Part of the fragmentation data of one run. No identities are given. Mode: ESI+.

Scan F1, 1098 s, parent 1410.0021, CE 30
(184.074,1.00)
(459.940,0.53)
(548.955,0.51)
(751.787,0.53)

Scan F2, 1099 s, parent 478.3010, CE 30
(88.112,1.00)

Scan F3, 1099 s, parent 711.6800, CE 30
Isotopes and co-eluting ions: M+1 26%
(87.977,0.22)
(88.112,1.00)
(89.115,0.21)
(250.254,0.73)
(268.265,0.19)
(269.933,0.21)
(316.723,0.21)
(574.239,0.19)
(694.680,0.26)

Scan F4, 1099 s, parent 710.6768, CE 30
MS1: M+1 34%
(88.112,1.00)
(179.912,0.09)
(250.254,0.13)
(336.798,0.10)
(343.174,0.09)

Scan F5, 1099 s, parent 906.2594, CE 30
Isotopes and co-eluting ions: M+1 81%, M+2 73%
(149.045,0.40)
(167.055,0.12)
(211.815,0.07)
(221.084,0.42)
(225.043,0.35)
(239.096,0.35)
(267.001,0.10)
(281.051,0.33)
(285.010,0.27)
(299.062,0.53)
(341.016,0.40)
(355.070,1.00)
(356.066,0.08)
(359.028,0.67)
(400.985,0.10)
(415.039,0.14)
(429.088,0.45)
(693.721,0.07)

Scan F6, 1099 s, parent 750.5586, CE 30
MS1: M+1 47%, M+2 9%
(88.112,1.00)
(448.346,0.07)

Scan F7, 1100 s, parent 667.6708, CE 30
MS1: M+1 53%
(91.875,0.41)
(102.127,0.51)
(123.040,0.47)
(203.905,0.47)
(250.254,1.00)
(269.265,0.47)
(286.274,0.46)

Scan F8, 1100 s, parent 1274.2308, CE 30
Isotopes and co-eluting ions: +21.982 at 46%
(238.250,0.53)
(250.253,1.00)
(274.800,0.44)
(357.732,0.50)
(504.716,0.51)

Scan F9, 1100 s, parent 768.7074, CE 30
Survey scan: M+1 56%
(113.060,0.99)
(184.073,1.00)
(214.777,0.75)
(408.783,0.67)
(466.319,0.85)
(467.318,0.97)
(730.461,0.92)

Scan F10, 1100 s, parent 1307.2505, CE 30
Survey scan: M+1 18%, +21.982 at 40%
(250.251,1.00)
(296.931,0.71)
(470.888,0.74)
(598.102,0.90)

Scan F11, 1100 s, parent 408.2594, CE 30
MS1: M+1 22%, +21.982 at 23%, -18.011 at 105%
(57.051,0.68)
(88.113,1.00)
(190.505,0.79)
(259.242,0.74)

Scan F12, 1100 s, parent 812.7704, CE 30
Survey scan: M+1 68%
(88.112,1.00)
(101.005,0.04)
(184.073,0.10)
(226.152,0.04)
(457.969,0.04)
(573.529,0.04)

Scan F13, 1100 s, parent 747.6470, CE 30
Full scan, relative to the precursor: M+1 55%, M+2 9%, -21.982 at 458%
(83.072,0.06)
(106.087,0.02)
(169.088,0.02)
(184.073,0.03)
(687.628,0.03)
(747.647,1.00)

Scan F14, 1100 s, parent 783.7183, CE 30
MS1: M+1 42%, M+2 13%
(184.074,1.00)
(245.751,0.46)
(391.445,0.44)
(593.283,0.43)
(641.386,0.42)
(679.743,0.52)

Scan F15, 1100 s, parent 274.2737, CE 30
(67.891,0.13)
(211.133,0.15)
(239.127,0.14)
(274.274,1.00)

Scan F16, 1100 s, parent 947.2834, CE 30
(100.685,0.99)
(103.773,0.86)
(166.368,0.99)
(192.052,1.00)
(661.380,0.96)

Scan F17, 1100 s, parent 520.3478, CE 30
(59.060,0.65)
(88.112,1.00)
(91.865,0.46)
(102.127,0.63)
(378.123,0.48)

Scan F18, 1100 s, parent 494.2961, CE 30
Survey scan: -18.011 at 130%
(88.112,1.00)
(102.128,0.93)
(132.033,0.43)

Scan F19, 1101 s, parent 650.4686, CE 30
(226.022,0.06)
(280.994,0.07)
(442.294,0.07)
(483.165,0.07)
(650.468,1.00)

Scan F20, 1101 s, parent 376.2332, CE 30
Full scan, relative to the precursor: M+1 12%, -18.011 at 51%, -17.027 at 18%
(59.060,0.31)
(77.959,0.26)
(88.112,1.00)
(116.070,0.26)
(171.794,0.26)
(195.169,0.25)
(203.089,0.28)

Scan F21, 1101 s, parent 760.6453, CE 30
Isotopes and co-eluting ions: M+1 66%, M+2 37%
(89.060,0.99)
(133.087,0.78)
(184.073,1.00)
(245.883,0.54)
(636.744,0.65)
(675.614,0.69)
(710.797,0.55)

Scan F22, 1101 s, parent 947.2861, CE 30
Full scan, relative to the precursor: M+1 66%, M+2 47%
(122.504,0.88)
(136.454,0.83)
(136.814,0.80)
(202.547,0.90)
(221.385,1.00)
(690.462,0.94)

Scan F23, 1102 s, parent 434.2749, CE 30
(58.060,0.18)
(74.096,0.37)
(88.112,1.00)
(372.845,0.20)

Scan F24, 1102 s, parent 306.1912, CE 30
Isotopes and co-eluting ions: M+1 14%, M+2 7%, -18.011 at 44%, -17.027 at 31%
(72.700,0.93)
(121.401,0.88)
(133.273,0.86)
(145.789,0.82)
(226.471,1.00)
(272.907,0.94)

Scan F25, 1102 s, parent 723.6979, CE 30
(102.128,0.76)
(247.280,0.80)
(270.274,0.73)
(712.060,1.00)

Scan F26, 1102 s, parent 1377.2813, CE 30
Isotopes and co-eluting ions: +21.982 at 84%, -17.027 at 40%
(184.074,1.00)
(188.822,0.80)
(1103.274,0.91)

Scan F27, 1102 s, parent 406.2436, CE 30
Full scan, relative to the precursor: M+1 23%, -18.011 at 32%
(88.112,1.00)
(102.127,0.49)
(349.994,0.35)
(350.058,0.40)

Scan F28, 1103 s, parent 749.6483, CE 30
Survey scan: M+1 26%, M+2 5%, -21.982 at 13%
(88.112,1.00)
(184.074,0.11)
(273.150,0.12)
(546.776,0.09)

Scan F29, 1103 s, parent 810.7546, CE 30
(88.112,1.00)
(90.054,0.51)
(184.074,0.67)
(211.036,0.27)
(509.197,0.24)
(622.332,0.41)
(647.566,0.33)

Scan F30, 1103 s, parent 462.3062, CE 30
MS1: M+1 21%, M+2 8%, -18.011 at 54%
(59.060,0.21)
(88.112,1.00)
(102.128,0.73)
(269.307,0.19)

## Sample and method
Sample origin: Caenorhabditis elegans
Instrument: Thermo Orbitrap ID-X Tribrid
Time: day 1 adult
Material: whole worms (day 1 adults)
Genotype: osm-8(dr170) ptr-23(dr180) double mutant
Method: positive mode lipidomics, C18
Medium: NGM plates with OP50, 51 mM NaCl
This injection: sample source: C.Elegans tissue
Study: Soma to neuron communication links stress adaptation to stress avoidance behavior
